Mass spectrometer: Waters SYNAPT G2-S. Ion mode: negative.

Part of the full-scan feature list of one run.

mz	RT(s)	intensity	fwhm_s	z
180.913	14	2.5e2	31	-
159.030	46	1.0e3	24	-
113.025	51	1.6e3	13	-
119.035	51	1.2e3	17	-
127.051	51	9.9e2	17	-
145.014	51	9.7e2	13	-
206.960	51	5.1e2	20	-
245.076	51	4.2e2	25	-
254.856	54	8.1e2	25	-
292.958	59	1.0e3	25	-
151.887	59	8.9e2	17	-
168.890	59	7.3e2	17	-
363.017	59	4.7e2	17	-
228.940	63	1.1e3	17	-
577.888	63	1.1e3	17	-
442.006	63	9.9e2	20	-
253.919	63	9.6e2	17	-
180.912	63	7.0e2	28	-
403.012	63	6.0e2	17	-
263.104	63	4.1e2	32	-
160.061	66	1.3e3	28	-
216.099	66	1.1e3	20	-
248.968	66	1.1e3	36	-
344.039	66	1.1e3	28	-
148.040	66	1.1e3	15	-
213.002	66	1.1e3	20	-
218.049	66	1.1e3	20	-
280.991	66	8.5e2	40	-
463.104	66	7.0e2	16	-
173.057	66	4.6e2	24	-
359.097	71	1.2e3	16	-
338.088	71	8.6e2	28	-
187.025	71	4.6e2	33	-
245.093	71	4.6e2	16	-
485.085	71	4.2e2	20	-
236.968	74	1.4e3	16	-
291.017	74	1.0e3	28	-
210.088	74	8.7e2	12	-
346.054	74	7.1e2	20	-
308.081	74	5.8e2	16	-
422.010	74	5.0e2	25	-
245.113	79	1.3e3	25	-
257.077	79	8.7e2	16	-
127.051	79	7.2e2	23	-
440.092	79	5.9e2	16	-
168.078	79	4.8e2	25	-
234.002	83	1.4e3	20	-
365.048	83	1.4e3	28	-
289.056	83	1.2e3	16	-
329.049	83	1.1e3	15	-
267.095	83	1.1e3	20	-
186.929	83	6.6e2	36	-
123.008	83	5.3e2	20	-
186.939	83	4.0e2	20	-
202.966	83	3.8e2	28	-
267.016	83	3.0e2	15	-
229.069	87	1.2e3	28	-
166.013	87	1.1e3	20	-
146.024	87	7.3e2	23	-
259.081	87	6.2e2	16	-
124.040	87	5.4e2	43	-
289.087	87	4.0e2	32	-
244.970	87	3.7e2	28	-
154.929	87	2.4e2	15	-
202.018	91	1.4e3	16	-
210.038	91	8.4e2	32	-
163.025	91	7.2e2	16	-
135.031	94	1.3e3	20	-
402.993	94	1.1e3	15	-
229.119	94	1.1e3	32	-
173.082	94	1.1e3	53	-
143.035	94	1.1e3	57	-
174.956	94	8.7e2	33	-
387.053	94	4.8e2	20	-
283.092	94	3.8e2	28	-
451.106	99	1.3e3	12	-
290.033	99	9.5e2	45	-
112.986	99	7.1e2	15	-
311.038	99	6.5e2	12	-
145.930	99	6.1e2	36	-
215.054	99	2.8e2	28	-
355.088	103	1.6e3	33	-
182.031	103	1.1e3	20	-
246.044	103	9.9e2	16	-
459.084	107	1.2e3	12	-
111.045	107	1.1e3	28	-
232.082	107	5.0e2	17	-
377.107	111	1.4e3	25	-
164.035	111	1.3e3	37	-
262.075	111	1.1e3	53	-
273.061	111	7.2e2	33	-
368.095	111	7.1e2	17	-
288.053	116	1.5e3	29	-
234.991	116	1.3e3	37	-
431.119	116	1.0e3	25	-
333.080	119	1.4e3	15	-
262.034	119	1.3e3	12	-
395.028	119	1.3e3	29	-
387.091	119	1.2e3	29	-
157.014	119	8.7e2	25	-
